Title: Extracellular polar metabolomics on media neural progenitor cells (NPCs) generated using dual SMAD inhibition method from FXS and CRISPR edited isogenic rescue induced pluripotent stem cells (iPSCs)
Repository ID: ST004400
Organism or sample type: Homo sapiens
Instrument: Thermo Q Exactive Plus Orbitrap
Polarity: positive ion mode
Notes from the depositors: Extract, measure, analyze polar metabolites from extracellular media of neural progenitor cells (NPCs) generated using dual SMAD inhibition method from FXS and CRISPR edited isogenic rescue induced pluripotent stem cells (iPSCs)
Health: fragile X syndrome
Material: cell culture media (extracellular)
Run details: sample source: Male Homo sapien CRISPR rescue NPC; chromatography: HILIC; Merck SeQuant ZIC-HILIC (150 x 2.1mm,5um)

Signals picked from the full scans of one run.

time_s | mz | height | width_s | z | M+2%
426 | 212.118 | 1.9e5 | 134 | - | -
426 | 173.092 | 1.5e5 | 24 | - | -
426 | 182.165 | 1.4e5 | 96 | - | -
426 | 178.097 | 9.9e4 | 47 | - | -
426 | 253.147 | 9.7e4 | 99 | - | -
426 | 183.160 | 9.3e4 | 60 | - | -
426 | 74.099 | 8.9e4 | 13 | - | -
426 | 148.042 | 8.8e4 | 19 | - | -
426 | 249.144 | 8.2e4 | 11 | - | -
426 | 75.056 | 5.4e4 | 36 | - | -
427 | 97.992 | 3.7e5 | 84 | - | -
427 | 87.044 | 2.3e5 | 19 | - | -
427 | 223.165 | 2.0e5 | 80 | - | -
427 | 121.076 | 1.9e5 | 138 | - | -
427 | 194.093 | 1.7e5 | 43 | - | -
427 | 222.112 | 1.6e5 | 51 | - | -
427 | 191.081 | 1.5e5 | 31 | - | -
427 | 124.041 | 1.1e5 | 19 | - | -
427 | 249.108 | 1.1e5 | 14 | - | -
427 | 237.196 | 1.1e5 | 37 | - | -
427 | 113.110 | 9.2e4 | 9 | - | -
427 | 128.107 | 9.0e4 | 24 | - | -
427 | 126.077 | 8.4e4 | 36 | - | -
427 | 207.017 | 8.3e4 | 13 | - | -
427 | 157.170 | 8.0e4 | 20 | - | -
427 | 149.082 | 7.9e4 | 24 | - | -
427 | 103.123 | 7.5e4 | 24 | - | -
429 | 164.067 | 2.6e5 | 84 | - | -
429 | 162.045 | 2.3e5 | 16 | - | -
429 | 112.112 | 1.5e5 | 90 | - | -
429 | 144.138 | 1.3e5 | 47 | - | -
429 | 160.133 | 1.0e5 | 19 | - | -
429 | 147.092 | 9.8e4 | 34 | - | -
429 | 108.045 | 8.4e4 | 14 | - | -
429 | 188.139 | 6.9e4 | 21 | - | -
430 | 314.084 | 1.4e5 | 10 | - | -
430 | 125.038 | 1.3e5 | 39 | - | -
430 | 96.064 | 8.1e4 | 24 | - | -
430 | 161.071 | 6.5e4 | 24 | - | -
432 | 188.035 | 2.9e5 | 9 | - | -
